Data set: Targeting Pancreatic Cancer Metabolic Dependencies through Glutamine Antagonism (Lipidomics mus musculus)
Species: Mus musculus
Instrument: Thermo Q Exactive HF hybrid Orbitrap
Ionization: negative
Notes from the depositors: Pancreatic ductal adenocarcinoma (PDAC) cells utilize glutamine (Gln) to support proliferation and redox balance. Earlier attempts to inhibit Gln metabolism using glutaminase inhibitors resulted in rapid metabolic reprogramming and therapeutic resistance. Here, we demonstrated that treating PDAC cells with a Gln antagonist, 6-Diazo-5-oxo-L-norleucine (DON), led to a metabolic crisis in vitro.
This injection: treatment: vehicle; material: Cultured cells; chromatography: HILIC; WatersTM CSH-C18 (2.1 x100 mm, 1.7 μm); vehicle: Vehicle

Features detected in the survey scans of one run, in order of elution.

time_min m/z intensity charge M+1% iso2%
13.91 764.581 3.8e5 - - -
13.91 841.645 1.3e5 - - -
13.91 419.320 9.6e4 - - -
13.91 1042.841 9.2e4 - - -
13.91 587.508 9.0e4 1 42 -
13.91 802.563 6.7e4 - - -
13.95 868.608 8.3e5 1 49 -
13.95 377.273 3.1e5 1 22 -
13.95 449.312 2.3e5 1 29 -
13.95 740.524 1.5e5 1 51 -
13.95 351.252 8.8e4 1 31 -
13.95 840.576 7.2e4 1 68 -
13.95 368.242 6.8e4 - - -
13.97 844.608 1.1e7 1 52 15
13.97 830.593 1.2e6 1 54 16
13.97 367.358 9.5e5 1 29 -
13.97 926.611 8.0e5 1 51 16
13.97 790.597 8.0e5 1 50 16
13.97 828.613 5.0e5 1 49 -
13.97 852.634 4.6e5 1 53 51
13.97 912.596 3.5e5 1 49 13
13.97 820.564 3.5e5 - - -
13.97 847.582 3.3e5 1 51 -
13.97 894.623 2.9e5 - - -
13.97 770.571 1.2e5 - - -
13.97 994.598 1.1e5 1 45 -
13.97 1008.614 9.5e4 1 58 -
13.97 902.567 9.0e4 - - -
13.97 736.529 8.3e4 - - -
13.97 875.603 8.1e4 - - -
13.97 792.554 7.8e4 - - -
13.97 929.586 7.0e4 - - -
14.00 774.566 4.4e5 1 45 -
14.00 766.539 2.8e5 1 41 -
14.00 748.529 2.6e5 - - -
14.00 628.516 1.5e5 - - -
14.00 612.521 1.2e5 1 31 -
14.00 872.601 6.7e4 1 56 -
14.02 599.501 4.8e6 1 38 7
14.02 596.526 3.6e6 1 39 8
14.02 572.482 2.7e6 1 41 30
14.02 582.511 1.5e6 1 39 8
14.02 536.505 7.2e5 1 41 -
14.02 620.537 2.5e5 - - -
14.02 698.513 2.3e5 - - -
14.02 568.495 2.1e5 - - -
14.02 696.488 1.9e5 - - -
14.02 701.513 1.6e5 1 41 16
14.02 840.613 9.5e4 1 33 -
14.02 762.545 8.8e4 - - -
14.02 792.745 8.7e4 - - -
14.02 820.777 7.4e4 - - -
14.05 816.613 2.7e5 1 50 -
14.05 876.609 6.7e4 1 86 -
14.07 727.548 1.5e5 1 26 -
14.07 806.593 1.4e5 1 58 -
14.07 712.529 1.2e5 1 43 -
14.09 878.650 1.6e5 1 51 -
14.09 826.598 1.4e5 1 54 -
14.11 716.524 3.1e6 1 43 11
14.11 798.528 3.0e5 1 50 13
14.11 686.513 2.0e5 1 46 -
14.11 736.529 1.6e5 1 49 -
14.11 871.627 1.4e5 1 37 14
14.11 738.546 1.4e5 1 51 -
14.11 891.598 1.2e5 1 57 20
14.11 791.629 1.1e5 - - -
14.11 801.502 8.9e4 1 49 -
14.11 774.483 7.3e4 - - -
14.14 625.516 6.7e4 - - -
14.16 766.540 5.6e6 1 48 12
14.16 742.540 4.9e6 1 46 12
14.16 848.543 5.4e5 1 52 -
14.16 824.543 4.7e5 1 47 13
14.16 792.555 3.9e5 1 50 -
14.16 750.545 3.1e5 1 42 -
14.16 365.267 2.1e5 - - -
14.16 851.518 1.3e5 1 53 -
14.16 824.499 1.1e5 1 33 -
14.16 906.547 9.8e4 1 52 12
14.16 800.499 9.7e4 - - -
14.16 508.349 9.1e4 1 31 -
14.16 930.546 8.8e4 - - -
14.16 810.528 7.7e4 1 46 -
14.19 878.629 1.5e5 1 53 -
14.19 827.518 1.1e5 1 49 -
14.21 776.581 5.6e5 1 43 -
14.21 726.545 4.1e5 1 50 13
14.21 762.566 7.0e4 1 45 -
14.23 829.617 3.0e5 - - -
14.23 688.529 2.7e5 1 43 -
14.23 880.644 1.6e5 1 53 -
14.23 814.598 8.2e4 1 44 -
14.25 598.517 6.0e5 1 36 7
14.25 854.629 4.3e5 1 57 14
14.25 595.542 3.0e5 1 40 7
14.25 842.592 1.8e5 1 48 -
14.25 571.498 1.8e5 1 33 27
14.25 581.526 1.3e5 1 43 -
14.25 805.572 1.1e5 1 48 -
14.25 917.613 6.7e4 1 55 -
14.28 802.597 2.2e6 1 47 -
14.28 774.545 9.6e5 1 50 -
14.28 870.624 3.1e5 - - -
14.28 788.582 2.4e5 1 49 -
14.28 884.601 2.2e5 1 48 -
14.28 816.577 1.9e5 1 54 -
14.28 714.545 1.7e5 1 44 9
14.28 738.545 1.1e5 - - -
14.28 870.586 9.1e4 - - -
14.28 778.554 8.7e4 1 47 -
14.28 856.548 7.9e4 - - -
14.30 832.608 5.4e5 1 51 16
14.30 750.545 5.0e5 1 47 -
14.30 852.613 1.6e5 1 52 -
14.32 778.597 3.0e6 1 46 13
14.32 601.516 1.9e6 1 37 7
14.32 598.542 1.7e6 1 38 -
14.32 574.497 1.0e6 1 34 29
14.32 724.529 8.3e5 1 50 -
14.32 584.526 7.1e5 1 35 -
14.32 828.613 5.5e5 - - -
14.32 764.582 4.2e5 1 41 -
14.32 538.520 2.7e5 - - -
14.32 860.600 2.4e5 1 55 -
14.32 858.623 2.4e5 1 52 18
14.32 754.554 1.2e5 - - -
14.32 846.584 1.0e5 1 47 -
14.32 615.539 8.2e4 - - -
14.32 806.533 6.9e4 - - -
14.35 553.875 8.1e4 - - -
14.37 780.569 4.3e5 1 46 26
14.37 872.600 4.0e5 1 52 15
14.37 954.604 1.2e5 1 51 -
14.37 862.571 1.1e5 1 46 40
14.39 804.613 1.4e7 1 49 13
14.39 790.598 1.5e6 1 47 13
14.39 886.616 1.0e6 1 52 14
14.39 807.588 4.3e5 1 50 14
14.39 730.576 1.4e5 1 59 -
14.39 968.619 1.2e5 1 55 -
14.39 889.591 1.2e5 1 49 -
14.39 1551.214 1.0e5 - - -
14.39 962.602 8.4e4 1 42 -
14.39 805.018 7.1e4 - - -
14.42 830.629 4.2e6 1 51 15
14.42 752.560 1.2e6 1 50 12
14.42 776.561 6.8e5 1 46 -
14.42 854.628 3.9e5 1 53 -
14.44 816.613 5.0e5 1 48 -
14.44 912.632 3.5e5 1 56 16
14.44 806.586 1.6e5 - - -
14.44 898.616 1.3e5 1 68 19
14.44 880.644 1.1e5 1 48 -
14.44 834.606 9.6e4 - - -
14.44 834.563 8.5e4 1 57 -
14.47 778.576 5.0e5 1 44 -
14.47 768.555 2.4e5 1 45 14
14.49 730.540 3.7e5 1 48 -
14.49 1263.830 1.6e5 1 76 -
14.49 896.639 8.5e4 1 73 -
14.51 700.529 5.5e6 1 44 10
14.51 750.545 2.0e6 1 49 -
14.51 782.532 5.3e5 1 48 -
14.51 870.624 2.8e5 1 50 -
14.51 832.548 1.9e5 1 49 -
14.51 785.507 1.6e5 1 43 -
14.51 758.488 1.1e5 1 49 33
14.51 864.536 1.0e5 1 49 -
14.51 768.517 9.6e4 - - -
14.51 756.555 8.7e4 1 44 -
14.51 381.374 7.2e4 - - -
14.51 763.525 7.1e4 1 43 -
14.53 726.545 1.4e6 1 47 11
14.56 676.529 1.6e5 1 37 -
14.56 808.548 1.5e5 1 48 -
14.56 792.613 1.3e5 1 53 14
14.61 702.545 7.1e6 1 44 11
14.61 784.548 6.5e5 1 47 13
14.61 820.607 4.4e5 1 53 23
14.61 787.522 1.6e5 - - -
14.61 856.644 1.5e5 - - -
14.61 760.503 1.3e5 1 44 -
14.61 866.551 1.3e5 1 42 -
14.61 845.667 1.2e5 - - -
14.61 770.532 1.2e5 - - -
14.61 765.541 1.1e5 1 57 -
14.63 728.561 3.5e6 1 46 11
14.63 752.560 1.0e6 1 46 14
14.63 817.645 5.9e5 1 55 -
14.63 810.564 2.9e5 1 52 16
14.63 740.561 1.3e5 1 55 -
14.63 599.490 1.0e5 - - -
14.63 834.564 9.4e4 1 56 -
14.63 813.538 8.8e4 1 36 -
14.66 846.623 6.4e6 1 51 15
14.66 872.639 1.3e6 1 51 17
14.66 832.608 6.2e5 1 50 16
14.66 928.627 4.9e5 1 66 14
14.66 778.576 3.6e5 1 47 -
